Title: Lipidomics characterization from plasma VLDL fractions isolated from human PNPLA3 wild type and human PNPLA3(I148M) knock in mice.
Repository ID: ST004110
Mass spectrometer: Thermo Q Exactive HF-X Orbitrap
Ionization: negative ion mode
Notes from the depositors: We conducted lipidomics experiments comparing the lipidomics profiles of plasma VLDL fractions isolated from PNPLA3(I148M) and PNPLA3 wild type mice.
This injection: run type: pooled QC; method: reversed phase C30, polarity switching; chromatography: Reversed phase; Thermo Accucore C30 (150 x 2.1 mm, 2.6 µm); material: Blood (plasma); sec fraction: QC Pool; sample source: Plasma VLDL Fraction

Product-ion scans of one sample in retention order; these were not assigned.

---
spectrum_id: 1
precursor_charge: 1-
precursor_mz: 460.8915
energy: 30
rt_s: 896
mz: [57.956,70.011,216.129,232.103,242.123,447.147,450.924]
intensity: [8379,9478,8325,9580,7607,8286,10000]

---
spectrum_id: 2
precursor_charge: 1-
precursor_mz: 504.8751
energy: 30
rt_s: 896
mz: [169.927,280.769,351.249,464.448]
intensity: [10000,7837,8496,8481]

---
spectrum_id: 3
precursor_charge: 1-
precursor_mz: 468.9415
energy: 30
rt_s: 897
mz: [59.013,60.016,91.021,125.090,175.962,236.030,292.181,400.828,401.708,424.424,438.438,461.796]
intensity: [10000,4799,3543,3269,3422,3218,3645,3155,3140,4390,5992,3453]

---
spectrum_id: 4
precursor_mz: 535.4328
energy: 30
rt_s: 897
mz: [59.013,61.987,169.828,174.972,176.138,207.923,211.196,211.208,274.896,337.266,338.708,393.147,394.953,446.040,453.535,508.583]
intensity: [963,1566,816,1010,881,890,10000,1506,945,1034,852,967,1071,872,916,1025]

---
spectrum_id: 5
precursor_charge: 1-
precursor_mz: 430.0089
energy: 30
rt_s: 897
mz: [54.976,61.951,81.961,119.154,128.009,230.805,279.009,288.332,368.045]
intensity: [899,781,905,917,10000,790,1334,946,862]

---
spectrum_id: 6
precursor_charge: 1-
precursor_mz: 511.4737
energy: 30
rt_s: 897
mz: [59.013,91.021,234.086,338.069,342.259,495.424,511.473]
intensity: [2346,4199,2092,1824,2019,4343,10000]

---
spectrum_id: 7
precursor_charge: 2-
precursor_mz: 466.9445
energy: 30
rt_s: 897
mz: [69.934,75.105,87.044,207.685,210.356,210.365,210.382,216.043,302.606,345.858,423.421,437.436,470.631,862.359]
intensity: [701,642,1147,708,2488,10000,2388,689,2412,735,7139,6434,750,723]

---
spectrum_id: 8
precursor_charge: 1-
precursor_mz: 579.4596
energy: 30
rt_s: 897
mz: [55.922,59.013,70.910,71.054,80.054,91.021,132.948,134.990,140.035,240.031,297.166,305.984,312.322,332.081,503.607,508.106,520.537]
intensity: [7650,6945,6956,7526,7222,10000,7180,6589,6928,7643,6551,6994,6869,6928,7595,7761,8977]

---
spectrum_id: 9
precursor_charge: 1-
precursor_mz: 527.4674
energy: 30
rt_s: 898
mz: [50.046,58.971,61.987,93.017,110.089,268.843,302.244,463.261,507.459,527.467]
intensity: [423,417,533,6089,410,491,560,500,1748,10000]

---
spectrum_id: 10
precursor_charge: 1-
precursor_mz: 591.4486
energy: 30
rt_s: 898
mz: [58.952,106.911,111.974,123.839,123.970,323.856,475.080,494.387,524.588,529.300]
intensity: [7607,9985,7881,8301,9106,9302,9438,9717,10000,9565]

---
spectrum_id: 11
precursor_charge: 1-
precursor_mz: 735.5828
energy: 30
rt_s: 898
mz: [335.913,358.984,402.196,437.913,618.750,631.041,658.799,658.865]
intensity: [9468,8877,8228,8086,8491,7739,8291,10000]

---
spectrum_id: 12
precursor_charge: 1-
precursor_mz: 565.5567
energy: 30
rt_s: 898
mz: [59.013,79.007,85.974,172.104,175.092,399.804,526.197,535.546,565.556]
intensity: [10000,2172,2292,2100,2067,2358,2415,2566,5854]

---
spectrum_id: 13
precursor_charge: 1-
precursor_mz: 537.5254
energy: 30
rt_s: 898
mz: [59.013,91.021,115.886,128.166,213.092,213.105,319.106,335.372,392.026,404.751,407.792,491.534,507.516,537.526]
intensity: [10000,1592,1025,920,2404,3674,1138,1024,1350,1167,1177,1223,3835,4612]

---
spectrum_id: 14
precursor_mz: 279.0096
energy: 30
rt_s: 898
mz: [88.947,119.006,128.009,152.905,215.116,232.924,243.111]
intensity: [350,392,10000,361,345,1139,314]

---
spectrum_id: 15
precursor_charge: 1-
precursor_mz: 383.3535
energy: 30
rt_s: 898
mz: [59.013,62.981,96.004,113.097,113.909,200.771,245.987,353.344,383.353]
intensity: [4912,2139,2773,2352,2327,2527,2198,3779,10000]

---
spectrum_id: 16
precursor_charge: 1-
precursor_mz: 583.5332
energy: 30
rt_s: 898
mz: [61.005,61.988,91.013,91.021,93.017,101.020,137.015,157.811,228.083,303.880,326.375,443.205,583.529]
intensity: [1023,1566,1160,1547,3901,1063,1168,1400,1160,1232,1240,1355,10000]

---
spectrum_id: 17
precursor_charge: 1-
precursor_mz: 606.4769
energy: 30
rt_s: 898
mz: [50.942,61.987,78.965,82.876,91.088,104.912,162.152,381.245,453.105,486.662,523.506]
intensity: [5347,10000,5547,6445,5537,5156,6401,7573,5967,6040,7495]

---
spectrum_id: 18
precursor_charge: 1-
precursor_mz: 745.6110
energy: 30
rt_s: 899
mz: [124.056,166.945,212.763,212.772,212.785,294.975,692.807,699.603]
intensity: [2554,2983,3723,8252,10000,2576,3149,3567]

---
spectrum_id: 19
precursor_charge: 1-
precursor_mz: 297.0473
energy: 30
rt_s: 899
mz: [50.901,72.026,86.094,88.023,112.852,149.009,160.975,185.796,264.984,281.016,289.954,297.047]
intensity: [861,825,748,780,806,1089,1044,796,935,2432,878,10000]

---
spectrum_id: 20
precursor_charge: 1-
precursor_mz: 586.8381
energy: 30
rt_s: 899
mz: [78.039,79.992,92.021,100.933,158.975,182.984,247.239,360.418,454.377,523.376]
intensity: [8120,7920,7769,9326,10000,8945,9844,7886,9399,8159]

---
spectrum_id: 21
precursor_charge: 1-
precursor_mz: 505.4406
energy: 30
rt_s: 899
mz: [93.042,156.163,350.917,388.185,388.358]
intensity: [9766,9668,9668,10000,9727]

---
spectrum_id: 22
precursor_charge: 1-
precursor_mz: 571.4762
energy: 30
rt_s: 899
mz: [55.038,248.982,279.187,306.070,503.408]
intensity: [8516,8271,9683,9053,10000]

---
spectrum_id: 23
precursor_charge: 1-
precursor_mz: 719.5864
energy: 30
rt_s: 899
mz: [61.987,77.899,96.060,112.977,139.044,210.079,335.024,366.331,372.651,389.811,496.782,534.723,705.922]
intensity: [8301,8296,7183,6919,7139,6855,8560,7734,8745,8613,8545,8091,10000]

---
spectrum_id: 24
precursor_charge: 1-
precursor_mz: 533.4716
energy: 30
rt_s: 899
mz: [54.895,63.016,339.198,416.945,449.082,476.412]
intensity: [7300,7783,10000,8418,9268,8423]

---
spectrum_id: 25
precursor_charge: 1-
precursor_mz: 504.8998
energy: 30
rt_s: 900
mz: [72.008,75.917,112.984,204.133,226.892,238.777,254.102,273.934,335.983,338.276,432.264,466.911,490.236]
intensity: [7505,9434,10000,7979,9238,10000,8545,9790,8486,8159,8921,8975,8330]

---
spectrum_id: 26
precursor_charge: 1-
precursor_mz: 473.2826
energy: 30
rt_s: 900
mz: [61.038,79.961,385.998,390.740,396.835,473.283]
intensity: [499,449,517,606,497,10000]

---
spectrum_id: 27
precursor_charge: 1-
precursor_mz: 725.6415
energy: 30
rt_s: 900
mz: [53.924,65.970,76.098,184.924,236.796,246.062,272.707,331.784,374.130]
intensity: [5542,5400,5562,6987,6812,5869,6406,6816,10000]

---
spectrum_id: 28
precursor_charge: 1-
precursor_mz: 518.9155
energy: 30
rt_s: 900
mz: [86.093,113.998,161.888,162.138,311.387,439.750,482.763]
intensity: [7227,6719,7363,10000,8374,7061,8647]

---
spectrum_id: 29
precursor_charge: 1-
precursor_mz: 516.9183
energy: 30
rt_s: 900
mz: [107.031,133.013,148.976,212.930,376.040,390.706,514.444]
intensity: [1521,1301,1295,10000,1866,1514,1948]

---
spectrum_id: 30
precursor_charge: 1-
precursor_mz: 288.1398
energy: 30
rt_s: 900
mz: [74.040,104.114,122.044,146.962,174.955,202.030,211.931,245.085,259.944,261.248]
intensity: [1331,1521,1782,1373,2286,1841,1392,10000,1632,1588]
